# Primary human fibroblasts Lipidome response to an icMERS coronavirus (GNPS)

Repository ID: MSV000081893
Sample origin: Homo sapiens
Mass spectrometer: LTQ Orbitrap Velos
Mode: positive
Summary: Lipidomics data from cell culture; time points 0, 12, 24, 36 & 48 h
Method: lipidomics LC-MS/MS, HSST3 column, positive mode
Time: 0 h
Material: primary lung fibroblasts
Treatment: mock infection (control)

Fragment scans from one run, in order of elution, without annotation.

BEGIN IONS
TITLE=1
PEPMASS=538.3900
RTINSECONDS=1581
184.0729 100
538.3860 58
104.1069 55
520.3757 14
417.0337 10
301.0581 10
299.0609 8
283.0476 7
149.0446 7
281.0505 5
300.0615 4
505.1055 3
478.8642 3
258.1098 2
282.0513 2
283.2623 2
355.3201 2
END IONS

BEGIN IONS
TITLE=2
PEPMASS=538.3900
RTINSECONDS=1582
520.4592 100
521.2112 68
505.1013 24
184.0499 20
283.0677 7
280.9881 5
282.0332 3
478.7476 2
522.0946 2
519.4726 2
END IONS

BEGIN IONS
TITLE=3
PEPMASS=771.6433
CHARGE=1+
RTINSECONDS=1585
754.5295 100
753.5411 100
713.5286 44
712.5350 33
729.5892 29
762.7673 26
739.6355 24
659.5309 23
673.7002 23
690.6189 22
693.5139 22
711.4690 21
671.7106 20
733.5521 19
322.3946 19
184.0052 19
735.6919 18
684.5630 18
691.7394 16
743.3612 16
744.5199 15
584.7242 14
END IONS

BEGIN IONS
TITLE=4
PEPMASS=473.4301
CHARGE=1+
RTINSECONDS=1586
455.3928 100
417.2639 59
473.4276 58
456.3709 50
415.3893 17
389.2514 11
287.1888 11
437.2605 10
413.4002 10
244.2085 10
329.3076 9
445.4191 9
347.2894 8
441.4431 8
385.3404 8
209.1777 7
399.4043 7
361.3214 6
428.2882 6
454.3628 6
427.2604 6
239.1626 5
END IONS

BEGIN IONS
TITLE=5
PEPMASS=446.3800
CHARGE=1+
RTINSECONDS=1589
430.1846 100
429.3477 74
428.3141 63
346.3203 37
345.2989 20
390.3110 15
411.3359 12
245.2435 11
342.1734 8
373.3112 8
355.3299 7
320.3015 7
297.2824 7
244.1389 7
319.1620 6
416.4109 5
386.3540 5
383.3524 5
402.3235 4
401.3752 4
437.9130 4
389.1964 4
END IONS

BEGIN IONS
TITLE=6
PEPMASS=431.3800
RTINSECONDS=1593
312.2968 100
98.9840 46
311.2937 25
208.9525 18
361.0243 8
210.9495 7
343.0146 3
123.0800 3
320.9182 3
413.0759 3
123.1171 2
END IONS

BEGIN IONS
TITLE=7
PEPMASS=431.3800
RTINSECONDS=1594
312.3329 100
244.1608 74
320.9202 40
311.2885 38
413.3407 35
173.0893 22
208.9201 16
318.9550 16
228.1604 15
343.0489 14
163.0879 8
245.1471 7
226.1801 7
414.3059 6
149.1030 6
191.1505 4
95.0459 4
198.1526 4
227.1908 4
375.3278 4
403.4005 4
211.0162 3
END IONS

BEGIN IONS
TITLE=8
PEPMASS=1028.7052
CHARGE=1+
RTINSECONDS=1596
227.0766 100
1011.7028 63
359.2103 14
337.3942 12
255.1996 10
283.3003 8
331.2286 8
1010.6238 7
287.1628 5
271.2600 4
459.3942 4
375.2214 4
785.6144 4
487.3678 3
829.6676 3
531.4026 3
575.5009 3
243.1241 3
403.3685 2
768.7017 2
525.4901 2
857.7668 2
END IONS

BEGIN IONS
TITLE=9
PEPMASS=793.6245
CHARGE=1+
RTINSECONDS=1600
775.6910 100
608.6974 44
735.5931 38
733.7241 33
734.5475 30
757.4355 29
758.6727 28
509.3109 28
736.7108 28
607.6809 28
606.6975 27
761.6155 25
663.5493 24
717.7408 24
732.8513 23
731.8595 23
776.7269 23
718.9723 22
750.7690 21
753.6936 20
661.6145 19
705.7732 19
END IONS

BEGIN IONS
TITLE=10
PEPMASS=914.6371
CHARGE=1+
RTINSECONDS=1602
897.6385 100
311.3020 51
898.2653 3
END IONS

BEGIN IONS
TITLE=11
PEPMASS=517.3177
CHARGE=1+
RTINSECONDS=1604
499.4600 100
391.2353 40
377.2695 37
500.5419 17
459.4513 15
498.6971 14
482.3362 10
443.4186 10
250.9324 10
457.3545 10
471.4913 9
481.4719 8
444.3619 7
480.5869 7
472.5785 7
485.2997 6
404.4907 6
473.5090 6
461.3023 6
255.1904 6
249.2215 6
431.4903 5
END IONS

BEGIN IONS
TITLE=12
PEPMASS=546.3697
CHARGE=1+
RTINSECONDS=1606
529.4065 100
528.5205 39
487.3456 17
459.3382 16
527.5773 11
511.4205 9
455.4075 7
486.4492 4
537.2142 4
488.3472 3
255.1203 3
530.0581 3
538.0266 3
485.3912 3
374.4593 3
509.2806 3
471.4736 3
210.1747 2
469.3615 2
278.0879 2
516.4719 2
514.5521 2
END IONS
